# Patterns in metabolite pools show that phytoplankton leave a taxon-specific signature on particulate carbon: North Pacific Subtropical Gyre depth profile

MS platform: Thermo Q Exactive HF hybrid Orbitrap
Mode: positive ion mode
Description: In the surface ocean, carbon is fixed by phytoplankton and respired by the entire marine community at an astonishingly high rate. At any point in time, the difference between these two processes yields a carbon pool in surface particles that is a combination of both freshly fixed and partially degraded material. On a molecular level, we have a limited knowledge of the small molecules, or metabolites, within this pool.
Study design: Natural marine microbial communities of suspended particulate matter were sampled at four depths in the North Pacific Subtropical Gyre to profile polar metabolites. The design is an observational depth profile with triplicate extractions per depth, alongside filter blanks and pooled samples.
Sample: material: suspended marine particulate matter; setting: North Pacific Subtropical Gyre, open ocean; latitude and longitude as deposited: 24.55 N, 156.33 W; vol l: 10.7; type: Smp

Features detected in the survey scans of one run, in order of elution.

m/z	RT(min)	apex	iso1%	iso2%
391.342	11.36	8.5e4	27	-
199.988	11.38	4.4e5	-	-
364.342	11.38	7.9e4	23	-
369.298	11.38	6.5e4	23	-
156.991	11.43	9.1e4	-	-
156.991	11.46	9.8e4	-	-
151.035	11.49	3.4e5	3	-
95.050	11.49	1.6e5	-	-
127.039	11.49	1.4e5	-	-
269.211	11.49	1.3e5	-	-
143.034	11.49	5.8e4	-	-
192.062	11.50	1.4e5	-	-
188.563	11.54	7.1e4	-	-
510.401	11.54	5.1e4	27	-
231.116	11.59	5.2e4	-	-
466.374	11.61	5.7e4	28	-
130.522	11.62	1.1e5	-	-
422.348	11.67	5.6e4	24	-
256.264	11.70	1.4e5	17	-
317.314	11.70	6.4e4	-	-
156.991	11.71	9.2e4	-	-
284.295	11.71	6.8e4	-	-
284.331	11.78	6.4e4	21	-
476.279	11.81	3.4e5	18	9
441.242	11.81	3.0e5	17	8
504.311	11.81	1.3e5	33	-
459.253	11.81	1.3e5	18	-
481.235	11.81	1.1e5	19	-
156.991	11.83	1.0e5	-	-
156.991	11.88	9.6e4	-	-
425.288	11.91	3.4e5	27	4
420.332	11.91	2.2e5	24	-
171.138	11.91	9.7e4	-	-
519.370	11.91	6.8e4	53	-
409.314	11.91	4.1e5	25	3
403.306	11.91	1.1e5	27	-
321.243	11.94	8.5e4	24	-
270.316	11.97	6.4e4	20	-
115.059	12.06	5.5e4	-	-
548.391	12.07	9.1e4	58	-
129.536	12.10	9.2e4	-	-
593.367	12.12	1.2e5	43	8
604.385	12.12	9.7e4	40	11
609.340	12.12	7.3e4	38	-
156.991	12.14	8.7e4	-	-
312.677	12.16	7.0e4	-	-
577.411	12.24	1.0e5	67	-
132.035	12.26	5.2e4	-	-
271.274	12.28	3.0e5	19	-
130.035	12.30	1.2e5	-	-
115.059	12.30	5.4e4	-	-
156.991	12.32	9.1e4	-	-
284.295	12.39	8.2e4	22	-
606.432	12.41	1.2e5	77	-
156.991	12.47	8.5e4	-	-
115.060	12.48	5.7e4	-	-
140.011	12.49	8.8e4	-	-
216.096	12.49	6.1e4	-	-
94.546	12.51	1.7e5	-	-
123.046	12.51	1.1e5	-	-
115.060	12.51	5.4e4	-	-
216.095	12.54	6.1e4	-	-
635.453	12.55	1.4e5	31	-
554.177	12.55	6.6e4	39	22
115.060	12.56	6.0e4	-	-
635.955	12.57	8.8e4	49	-
156.991	12.60	7.8e4	-	-
216.095	12.60	5.2e4	-	-
216.096	12.63	6.2e4	-	-
156.991	12.64	7.8e4	-	-
115.059	12.66	6.1e4	-	-
156.991	12.68	7.9e4	-	-
664.474	12.70	1.2e5	76	-
156.991	12.72	8.1e4	-	-
115.059	12.73	5.5e4	-	-
384.348	12.74	1.9e5	23	-
338.342	12.74	1.1e5	24	-
156.991	12.77	8.0e4	-	-
115.060	12.78	5.5e4	-	-
156.991	12.83	7.4e4	-	-
693.495	12.84	1.2e5	74	-
115.060	12.86	5.9e4	-	-
115.060	12.88	5.6e4	-	-
156.991	12.88	6.8e4	-	-
156.991	12.91	7.5e4	-	-
123.046	12.93	9.7e4	-	-
722.516	12.95	1.2e5	71	-
371.316	12.96	7.8e4	26	-
156.991	12.96	7.8e4	-	-
94.547	13.00	1.1e5	-	-
115.060	13.00	5.9e4	-	-
156.991	13.05	7.0e4	-	-
751.537	13.07	1.4e5	74	-
752.540	13.09	5.1e4	-	-
156.991	13.10	7.6e4	-	-
338.342	13.10	7.7e5	23	3
205.017	13.16	2.3e5	-	-
156.991	13.16	7.4e4	-	-
628.195	13.17	7.7e4	48	29
780.558	13.19	1.1e5	94	-
115.059	13.22	5.9e4	-	-
156.991	13.27	6.3e4	-	-
809.579	13.29	9.7e4	95	-
156.991	13.35	6.9e4	-	-
838.600	13.39	8.1e4	98	-
115.060	13.39	5.7e4	-	-
216.096	13.41	5.5e4	-	-
867.621	13.49	6.0e4	100	-
156.991	13.50	5.8e4	-	-
435.411	13.61	3.9e5	31	4
453.421	13.61	6.0e4	29	-
156.991	13.63	5.9e4	-	-
123.046	13.77	6.0e4	-	-
156.991	13.77	5.8e4	-	-
531.409	13.90	8.9e4	33	-
447.347	13.91	1.4e5	27	-
123.046	13.98	5.4e4	-	-
216.095	14.11	5.3e4	-	-
368.425	14.11	1.5e5	29	-
169.141	14.12	1.1e5	-	-
215.090	14.12	1.0e5	-	-
216.095	14.12	6.7e4	-	-
95.061	14.17	8.4e4	-	-
453.421	14.20	4.0e5	30	5
434.404	14.20	1.7e5	-	-
432.392	14.20	6.6e4	23	-
156.991	14.22	5.2e4	-	-
216.096	14.26	5.6e4	-	-
536.166	14.31	1.1e5	36	22
543.544	14.44	1.1e5	35	-
537.536	14.44	6.8e5	35	7
582.594	14.44	7.1e4	40	-
559.518	14.45	9.8e4	41	-
92.037	14.70	9.0e4	-	-
610.185	14.78	6.0e4	47	36
587.549	14.80	9.5e4	38	-
610.625	14.80	6.2e4	39	10
565.567	14.81	6.0e5	39	7
571.575	14.81	8.7e4	43	10
111.021	14.86	1.5e5	-	-
663.454	14.93	3.1e5	45	11
680.481	14.93	1.3e5	47	11
708.512	14.93	1.2e5	47	15
111.021	14.99	1.4e5	-	-
111.021	15.06	1.4e5	-	-
216.095	15.06	5.6e4	-	-
100.113	15.08	4.2e5	-	-
111.021	15.09	1.5e5	-	-
593.599	15.15	1.5e5	43	10
111.021	15.29	1.3e5	-	-
111.021	15.38	1.2e5	-	-
111.021	15.43	1.1e5	-	-
111.021	15.96	8.3e4	-	-
247.167	16.58	6.2e4	-	-
182.033	16.67	7.7e4	-	-
102.128	16.73	6.5e4	-	-
123.092	17.17	8.6e4	-	-
225.196	17.22	8.4e4	-	-
114.559	17.67	6.8e5	-	-
132.531	17.67	1.9e5	-	-
200.147	17.68	2.2e5	-	-
111.021	17.68	1.7e5	-	-
115.059	17.68	9.1e4	-	-
115.060	17.68	7.6e4	-	-
115.557	17.69	1.1e5	-	-
131.534	17.69	4.7e5	-	-
132.035	17.70	5.6e4	-	-
112.018	17.71	7.6e4	-	-
131.035	17.71	6.3e4	-	-
181.015	17.75	8.0e4	-	-
139.988	17.80	5.1e4	-	-
217.105	17.85	9.5e4	-	-
387.199	17.87	6.3e4	-	-
249.111	17.90	5.8e4	-	-
104.107	17.91	1.2e5	-	-
146.980	17.94	2.5e5	5	-
144.982	17.96	5.6e5	-	-
162.043	17.96	2.4e5	-	-
94.066	17.96	2.2e5	-	-
173.082	17.97	7.1e4	-	-
92.037	17.99	7.1e5	-	-
138.103	17.99	4.4e5	-	-
99.092	17.99	3.0e5	-	-
113.108	17.99	2.5e5	-	-
154.134	17.99	8.6e4	-	-
159.067	17.99	2.8e5	-	-
